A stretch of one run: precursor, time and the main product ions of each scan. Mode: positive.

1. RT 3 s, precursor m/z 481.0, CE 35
438.9	12
439.9	100
440.8	14
457.4	7

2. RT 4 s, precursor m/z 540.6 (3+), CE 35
491.3	11
497.7	6
498.0	4
509.5	10
509.7	10
510.2	4
525.3	8
525.9	4
582.6	4
679.7	4
680.3	8
736.3	100
736.7	78
737.2	30
737.7	6

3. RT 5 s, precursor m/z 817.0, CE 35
242.0	8
244.0	5
259.8	6
343.8	11
345.9	22
347.8	8
437.9	34
438.8	12
439.8	100
440.8	15
441.9	50
442.8	7
443.9	8
455.6	5
457.6	8
533.8	15
535.0	6
535.9	11
619.0	6
736.3	5
798.6	4
801.7	4

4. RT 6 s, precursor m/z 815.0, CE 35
241.8	6
242.0	10
343.9	16
344.8	4
345.9	14
437.9	83
438.7	11
438.9	26
439.8	100
440.8	11
441.8	25
456.7	3
457.0	3
457.3	5
457.6	4
531.9	14
533.9	15
617.1	6
619.1	7
620.0	3
722.7	4
750.9	4

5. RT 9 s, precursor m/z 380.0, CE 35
309.9	13
310.9	42
311.8	100
312.9	16

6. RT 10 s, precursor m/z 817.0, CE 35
241.9	8
244.0	4
343.9	11
345.8	16
347.8	7
437.9	43
438.9	13
439.9	100
440.9	14
441.8	45
442.9	5
443.9	4
457.2	4
457.4	5
457.6	6
531.8	5
532.0	6
533.9	13
536.0	6
618.9	5
778.0	4
786.4	6

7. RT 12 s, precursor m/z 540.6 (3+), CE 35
491.1	13
491.3	12
491.6	10
497.6	8
498.2	5
509.4	12
509.6	12
509.9	8
510.2	6
525.4	10
526.0	6
526.3	4
679.7	4
680.3	4
736.3	100
736.7	76
737.3	27
737.8	7

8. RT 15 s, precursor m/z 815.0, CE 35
242.0	10
343.9	15
344.9	4
345.8	13
346.0	12
437.9	90
438.9	13
439.9	100
440.7	9
440.9	10
441.9	22
455.1	3
455.4	3
455.7	4
457.3	5
457.5	6
531.8	9
532.0	8
533.8	10
535.9	4
616.8	5
619.0	5

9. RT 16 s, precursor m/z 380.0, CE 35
309.9	12
310.9	36
311.9	100
312.9	12
339.7	3

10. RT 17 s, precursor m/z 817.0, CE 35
241.9	8
244.0	4
343.9	8
345.9	19
348.0	7
437.8	53
438.6	4
438.9	6
439.8	100
440.7	18
440.9	20
441.8	36
443.0	4
443.8	7
457.3	5
457.7	4
531.8	5
533.8	19
535.8	7
619.1	8
620.9	3
786.2	4

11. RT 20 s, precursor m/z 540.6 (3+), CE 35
491.1	10
491.5	16
497.7	5
498.1	4
509.6	10
509.9	7
525.5	8
525.8	4
526.1	3
582.6	3
679.8	4
736.2	100
736.7	67
737.2	23
737.8	6

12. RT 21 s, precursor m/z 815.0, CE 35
242.0	11
243.9	6
341.9	5
343.9	17
345.7	8
346.0	13
348.0	5
437.9	91
438.9	16
439.9	100
440.8	13
441.9	22
455.3	4
457.4	6
457.6	5
531.9	11
533.7	7
534.0	19
535.9	4
617.0	7
619.0	6
804.4	4

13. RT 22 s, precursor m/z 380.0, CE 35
310.0	12
310.9	41
311.9	100
312.8	13

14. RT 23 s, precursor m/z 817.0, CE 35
241.9	8
242.1	8
244.0	7
343.9	14
345.8	16
346.9	4
347.9	6
404.1	3
437.9	52
438.8	8
439.9	100
440.8	17
441.8	44
443.8	4
457.5	5
457.7	5
531.9	7
533.9	13
535.8	6
619.0	5
621.0	4
720.7	4

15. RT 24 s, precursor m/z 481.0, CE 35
438.9	13
439.9	100
440.9	19
457.5	8
458.4	3

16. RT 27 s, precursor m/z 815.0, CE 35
242.0	10
244.0	5
343.8	16
345.9	15
347.7	4
437.9	96
438.8	14
439.8	100
440.9	12
441.6	13
441.8	28
455.2	6
457.6	5
531.9	16
533.8	9
534.1	7
536.0	6
617.0	5
618.9	5
619.1	6
737.8	4
738.8	6

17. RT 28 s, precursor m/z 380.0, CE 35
309.9	11
310.9	42
311.9	100
312.9	12

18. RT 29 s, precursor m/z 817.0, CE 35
242.0	9
244.0	5
343.8	11
345.8	16
347.9	7
437.8	43
438.8	6
439.0	8
439.8	100
440.9	18
441.9	45
442.9	5
443.9	5
444.1	4
457.5	5
459.5	3
531.8	7
533.9	15
535.8	5
618.9	5
621.0	4
736.3	3

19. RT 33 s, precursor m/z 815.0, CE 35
241.8	6
242.0	7
341.9	3
343.8	19
345.9	20
347.8	5
437.9	90
438.9	18
439.9	100
440.9	14
441.9	28
455.5	4
457.5	8
531.9	11
533.6	8
533.9	11
535.6	5
535.8	4
616.9	5
619.1	8
720.8	6
738.8	4

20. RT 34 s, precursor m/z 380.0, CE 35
309.9	15
310.9	43
311.8	100
312.8	12
339.8	3

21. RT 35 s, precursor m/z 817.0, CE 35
242.0	8
244.1	6
343.8	8
345.8	16
347.8	8
437.9	55
438.9	11
439.9	100
440.9	17
441.9	54
443.8	5
443.9	5
455.5	5
457.3	8
457.8	5
531.9	6
533.9	15
535.0	7
535.9	6
619.0	6
777.7	4
786.3	5

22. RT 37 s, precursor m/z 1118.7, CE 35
448.1	11
565.3	11
606.8	9
609.1	19
821.2	13
912.7	15
932.4	10
996.4	15
1026.3	8
1033.9	17
1038.0	14
1042.9	11
1058.2	20
1061.1	37
1070.6	17
1072.5	22
1076.5	14
1092.5	16
1093.2	20
1099.5	11
1099.6	7
1101.2	100

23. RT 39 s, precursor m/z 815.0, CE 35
241.9	14
244.0	4
341.8	5
342.0	5
343.9	20
344.9	6
345.9	22
347.8	5
437.9	98
438.9	21
439.9	100
440.8	13
441.8	27
455.5	5
531.8	12
533.8	19
535.8	6
616.9	8
618.8	6
619.0	5
738.7	6
804.6	4

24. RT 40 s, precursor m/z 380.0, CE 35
309.9	12
310.9	42
311.9	100
312.9	13

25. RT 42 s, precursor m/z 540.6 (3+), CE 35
482.1	3
491.2	14
491.8	5
497.7	6
509.6	11
510.1	4
525.5	10
525.8	6
679.9	4
680.2	3
736.3	100
736.7	70
737.2	29

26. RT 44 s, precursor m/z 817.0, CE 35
242.0	12
244.0	4
343.8	11
344.0	8
345.9	18
347.9	10
437.9	51
438.9	6
439.9	100
440.9	13
441.8	46
442.9	5
443.8	3
456.9	3
457.4	5
531.9	6
533.9	15
534.9	4
535.8	8
618.9	7
770.7	4
786.4	3

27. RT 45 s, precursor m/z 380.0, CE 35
309.9	11
310.9	46
311.9	100
312.8	11

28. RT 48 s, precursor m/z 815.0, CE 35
241.9	10
244.0	5
341.9	3
343.9	11
345.9	17
347.8	5
437.8	70
438.0	69
439.0	14
439.9	100
440.8	10
441.0	11
441.9	21
455.3	4
456.7	3
457.4	8
457.7	4
531.8	8
532.0	8
533.9	13
535.9	4
619.1	6

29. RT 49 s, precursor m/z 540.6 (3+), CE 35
491.1	10
491.5	14
497.7	7
498.0	4
509.5	13
510.0	10
525.5	12
525.8	7
582.6	3
583.0	3
679.8	4
680.1	5
680.3	5
736.3	100
736.7	92
737.3	40

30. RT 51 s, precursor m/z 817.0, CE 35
242.0	8
244.0	8
343.8	11
345.9	15
347.8	4
348.0	4
437.9	51
438.9	10
439.8	100
440.9	14
441.9	46
442.8	5
443.9	5
457.2	5
457.5	5
531.8	8
532.9	4
533.9	14
536.0	6
617.0	4
619.0	7
620.9	4

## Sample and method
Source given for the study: Lotus japonicus
Acquired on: LTQ-FT (Thermo Fisher Scientific)
Sample: organism: Lotus japonicus; ecotype: MG-20; tissue: leaf
Project: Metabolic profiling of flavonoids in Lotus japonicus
